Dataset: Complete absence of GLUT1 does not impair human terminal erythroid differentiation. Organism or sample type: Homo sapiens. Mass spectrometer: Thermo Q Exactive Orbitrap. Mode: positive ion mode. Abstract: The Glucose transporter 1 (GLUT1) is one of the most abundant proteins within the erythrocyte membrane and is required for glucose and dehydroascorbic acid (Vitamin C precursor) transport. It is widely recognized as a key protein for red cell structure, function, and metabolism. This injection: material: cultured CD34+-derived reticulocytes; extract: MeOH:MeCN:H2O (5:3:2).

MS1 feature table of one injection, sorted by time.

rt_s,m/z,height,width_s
114,127.0939,3.2e4,10
114,337.1156,2.4e4,2
114,347.1600,2.0e4,2
115,405.2844,1.4e5,2
115,367.2689,3.7e4,2
115,263.1639,2.8e4,8
115,367.1726,2.6e4,2
115,141.1273,2.6e4,6
115,140.0889,2.5e4,8
115,177.1637,1.9e4,4
115,151.1118,2.1e5,2
115,387.2737,1.9e5,2
115,464.3368,9.9e4,2
115,287.1388,7.6e4,2
115,422.3109,5.7e4,2
115,187.1303,5.6e4,7
115,357.3013,2.2e4,8
115,288.2894,8.4e4,2
116,167.0703,6.1e4,2
116,215.1642,5.1e4,3
116,356.2931,2.3e4,8
116,255.1225,1.6e4,2
116,197.1535,9.5e4,6
116,179.1430,6.1e4,4
116,227.2004,5.0e4,4
116,161.1324,4.1e4,4
116,136.0757,2.5e4,6
116,536.3343,1.9e4,2
116,101.0602,1.4e4,2
117,214.1800,2.5e5,2
117,365.2772,1.8e5,2
117,240.2320,1.5e5,2
117,236.1619,1.1e5,2
117,344.2065,1.0e5,3
117,163.1149,8.4e4,12
117,133.1013,5.7e4,14
117,191.1038,5.5e4,2
117,258.2062,4.8e4,3
117,240.1956,4.0e4,2
117,237.1847,3.8e4,7
117,241.1431,3.5e4,13
117,263.1251,3.2e4,2
117,258.1699,3.1e4,3
117,351.1775,2.9e4,3
117,286.2011,2.8e4,2
117,155.1430,2.7e4,9
117,255.1952,2.6e4,7
117,610.3345,2.2e4,10
117,243.1590,2.0e4,6
117,788.5447,1.7e4,4
117,291.1950,1.3e4,3
117,259.1689,8.7e4,2
117,349.1617,8.1e4,7
117,144.1383,6.6e4,2
117,209.1173,6.3e4,3
117,139.0389,5.9e4,3
117,352.2246,5.3e4,2
117,370.2949,4.7e4,2
117,339.1796,4.2e4,2
117,435.2348,3.9e4,2
117,395.2423,3.9e4,1
117,345.1441,1.8e4,3
117,372.2375,1.7e4,2
118,302.3050,2.4e5,2
118,181.0494,5.7e4,3
118,277.2158,5.0e4,2
118,235.1308,5.0e4,3
118,364.0513,4.7e4,2
118,532.3371,4.2e4,3
118,225.1847,2.8e4,8
118,530.3238,2.3e4,9
118,123.0442,1.4e4,3
118,313.2369,2.8e5,2
118,277.1279,2.1e5,2
118,341.1751,1.9e5,2
118,675.5427,1.7e5,13
118,203.0912,1.5e5,2
118,322.1857,1.4e5,2
118,281.0508,1.2e5,2
118,157.0495,1.1e5,2
118,107.0495,9.5e4,2
118,322.0773,9.2e4,2
118,299.0614,8.1e4,2
118,387.2735,8.0e4,2
118,267.0964,7.2e4,2
118,429.2479,6.8e4,2
118,451.2297,5.9e4,2
118,270.3152,5.4e4,2
118,205.1223,4.3e4,2
118,185.1175,3.6e4,2
118,149.0597,3.3e4,2
118,367.3355,3.1e4,5
118,730.5384,2.8e4,14
118,689.5580,1.9e4,11
118,310.1723,1.6e4,4
118,279.1938,1.3e4,2
118,251.2002,1.3e4,2
119,405.2842,1.3e5,2
119,343.2855,1.0e5,10
119,422.3258,7.1e4,2
119,313.3209,5.7e4,2
119,253.1068,4.9e4,2
119,251.1276,4.6e4,2
119,300.2894,4.5e4,2
119,342.2776,2.5e4,11
119,282.2789,2.2e4,3
119,229.1798,2.1e4,3
119,241.2159,1.7e4,3
119,717.5255,1.5e4,4
119,342.3727,1.2e4,2
119,378.2399,1.5e5,3
119,372.3104,1.5e5,2
119,151.1481,6.8e4,2
119,237.1460,6.0e4,3
119,233.1157,5.7e4,3
119,316.3206,4.4e4,2
119,269.2107,2.5e4,13
119,103.0758,2.3e4,2
119,812.5442,1.4e4,4
119,121.9663,1.4e4,5
120,272.2580,1.3e5,2
120,836.5992,8.7e4,7
120,261.1094,3.6e4,2
120,163.0753,2.9e4,2
120,321.1673,2.6e4,7
120,165.1637,1.9e4,2
120,677.5493,1.8e4,7
120,859.5841,1.4e4,3
120,69.0707,2.4e5,2
120,211.1691,2.0e5,2
120,193.1586,1.9e5,3
120,388.2452,1.7e5,2
120,373.2733,1.6e5,2
120,398.3263,1.4e5,2
120,175.1480,1.1e5,3
120,299.3054,1.1e5,2
120,355.2626,1.0e5,2
120,426.3208,9.0e4,2
120,191.1276,8.5e4,2
120,80.0502,8.4e4,3
120,212.1100,6.9e4,2
120,407.2035,5.4e4,2
120,82.0658,5.4e4,2
120,143.1430,5.2e4,2
120,385.2215,4.6e4,2
120,614.1806,4.2e4,3
120,194.0811,4.1e4,2
120,73.0292,3.6e4,2
120,367.2105,3.1e4,2
120,684.1630,2.9e4,2
120,310.2006,2.8e4,3
120,669.1790,2.1e4,2
120,239.1277,1.5e4,2
120,738.5057,1.5e4,6
120,729.5894,1.0e5,11
120,327.3365,9.4e4,2
120,386.3259,7.0e4,2
120,446.3252,5.8e4,2
120,502.2920,5.3e4,6
120,347.3053,5.2e4,1
120,297.1693,3.5e4,2
120,397.3234,3.4e4,4
120,717.5884,2.8e4,10
120,185.1535,2.3e4,2
120,788.6681,1.3e4,4
121,137.0597,2.6e5,2
121,191.1640,2.2e5,2
121,264.0899,1.6e5,2
121,327.1798,1.3e5,2
121,298.3465,1.2e5,2
121,225.0427,1.2e5,2
121,193.1223,9.2e4,2
121,263.0559,9.0e4,2
121,115.1120,7.4e4,2
121,269.1744,7.2e4,2
121,231.1742,6.2e4,2
121,387.1794,6.0e4,2
121,119.0494,6.0e4,2
121,351.3365,5.9e4,2
121,678.4692,4.6e4,5
121,100.0398,4.4e4,6
121,636.4227,4.1e4,3
121,177.0909,4.0e4,2
121,474.3572,3.9e4,2
121,291.1569,3.1e4,4
121,91.0550,2.0e4,2
121,774.5983,1.7e4,7
121,330.3361,1.5e5,2
121,109.0652,1.2e5,2
121,275.1637,1.1e5,3
121,279.0929,1.0e5,2
121,271.1899,7.6e4,2
121,253.1794,7.6e4,2
121,151.1117,7.5e4,2
121,322.2372,6.3e4,2
121,283.1899,4.4e4,6
121,409.1615,3.0e4,2
121,346.3310,2.5e4,1
122,295.2263,2.8e5,2
122,221.1170,1.1e5,3
